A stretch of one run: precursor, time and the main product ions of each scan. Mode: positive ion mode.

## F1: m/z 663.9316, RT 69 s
strong (>30%): 551.218 552.217 607.341 608.379
medium (5-30%): 495.086 496.258 628.114
weak (<5%): 538.865 627.147 646.147

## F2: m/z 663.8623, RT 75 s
strong (>30%): 551.230 607.329
medium (5-30%): 495.160 496.138 552.239 553.618 607.865 608.330 635.991

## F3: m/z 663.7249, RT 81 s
strong (>30%): 495.109 551.253 552.254 607.292 608.333
medium (5-30%): 496.220 600.084 601.366 607.410 616.803

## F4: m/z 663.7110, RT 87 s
strong (>30%): 551.180 552.236 607.304
medium (5-30%): 418.678 495.120 496.111 555.220 586.897 607.579 608.261

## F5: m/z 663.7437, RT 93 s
strong (>30%): 495.118 551.231 607.359
medium (5-30%): 496.166 516.710 550.648 552.182 608.263 617.679
weak (<5%): 647.365

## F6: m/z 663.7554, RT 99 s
strong (>30%): 551.228 552.259 607.307
medium (5-30%): 453.706 495.131 496.133 549.300 607.576 608.266 654.272

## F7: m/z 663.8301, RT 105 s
strong (>30%): 551.273 607.272 608.288
medium (5-30%): 495.120 496.104 551.879 552.227 607.439 608.481
weak (<5%): 454.522

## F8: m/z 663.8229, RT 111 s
strong (>30%): 551.140 552.254 607.353 608.314
medium (5-30%): 396.053 495.131 496.072 551.396 645.279 657.605

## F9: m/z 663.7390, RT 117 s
strong (>30%): 495.172 551.295 607.212 607.398 608.345
medium (5-30%): 495.969 550.834 552.076 552.278 567.274

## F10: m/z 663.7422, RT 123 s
strong (>30%): 495.137 551.233 552.215 607.294 608.262
medium (5-30%): 496.241 608.420 616.899 617.959 625.960

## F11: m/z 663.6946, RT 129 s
strong (>30%): 495.107 551.210 607.333
medium (5-30%): 337.116 496.157 552.298 608.260 626.917
weak (<5%): 335.972 381.399

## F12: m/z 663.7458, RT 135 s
strong (>30%): 495.090 551.209 552.200 607.271 608.308
medium (5-30%): 336.085 607.478 607.915 616.773 628.241

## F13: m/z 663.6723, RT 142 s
strong (>30%): 551.261 552.266 607.317
medium (5-30%): 434.680 495.118 496.193 561.929 606.672 608.321 645.042

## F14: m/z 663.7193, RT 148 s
strong (>30%): 551.203 607.354
medium (5-30%): 449.116 479.178 495.124 551.901 552.215 553.772 608.406 615.837

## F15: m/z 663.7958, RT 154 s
strong (>30%): 551.199 552.149 607.324
medium (5-30%): 494.951 495.146 496.112 527.616 551.585 608.133 608.324

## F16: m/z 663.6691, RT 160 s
strong (>30%): 495.124 551.210 607.266 608.239
medium (5-30%): 440.037 496.122 526.647 552.142 585.459 607.448

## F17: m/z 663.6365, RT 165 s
strong (>30%): 551.234 607.376
medium (5-30%): 365.709 495.060 495.262 496.122 552.280 567.991 606.694 608.341

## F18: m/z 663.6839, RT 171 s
strong (>30%): 551.260 552.202 607.309
medium (5-30%): 495.177 496.070 521.741 560.803 575.272 608.298 628.177

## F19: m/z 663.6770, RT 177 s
strong (>30%): 551.186 552.225 607.346 608.250
medium (5-30%): 495.125 496.150 526.897 551.479 625.388
weak (<5%): 315.959

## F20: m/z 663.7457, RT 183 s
strong (>30%): 551.192 552.227 607.285
medium (5-30%): 449.053 481.897 495.176 496.139 599.775 608.251 633.147

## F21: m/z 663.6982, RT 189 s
strong (>30%): 551.223 607.289
medium (5-30%): 462.991 495.037 496.239 552.208 552.324 599.239 608.198 644.141

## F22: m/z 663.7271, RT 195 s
strong (>30%): 551.223 552.218 607.310 608.304
medium (5-30%): 362.711 454.430 494.966 495.199 496.143 659.648

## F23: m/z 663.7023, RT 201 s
strong (>30%): 495.120 496.125 551.167 607.338 608.290
medium (5-30%): 335.959 392.429 552.211 618.241 659.491

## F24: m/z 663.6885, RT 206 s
strong (>30%): 495.094 551.194 607.392 608.330
medium (5-30%): 344.991 350.928 496.232 545.147 551.515 552.163

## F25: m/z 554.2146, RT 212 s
strong (>30%): 495.888 496.868
medium (5-30%): 437.832 438.868 477.891 491.951 493.965 535.919
weak (<5%): 478.888 536.946

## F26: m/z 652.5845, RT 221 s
strong (>30%): 244.011 440.036
medium (5-30%): 244.944 408.904 441.028

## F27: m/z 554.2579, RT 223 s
strong (>30%): 243.897 325.991 433.901 454.897 495.812 496.890 497.885 504.518 513.834 535.991

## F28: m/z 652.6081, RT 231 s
strong (>30%): 243.960 440.075
medium (5-30%): 380.678 383.897 437.772 479.022 565.928 604.991 617.087 634.292

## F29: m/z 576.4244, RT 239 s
strong (>30%): 183.079 211.010 250.906 326.060 327.017 461.041 462.132 515.709
medium (5-30%): 226.281 365.844

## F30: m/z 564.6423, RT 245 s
strong (>30%): 435.166 547.165 548.308
medium (5-30%): 210.021 230.803 322.197 336.981 435.962 446.991 526.997

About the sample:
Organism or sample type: Fungi
MS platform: amaZon X
Preparation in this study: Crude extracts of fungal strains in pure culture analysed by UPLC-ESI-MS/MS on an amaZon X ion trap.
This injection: method: UPLC-ESI-MS/MS, amaZon X; material: crude extract of pure fungal culture; setting: root endosphere isolate
Dataset: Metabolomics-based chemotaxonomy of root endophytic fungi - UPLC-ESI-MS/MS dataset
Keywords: Endophytes, Fungi
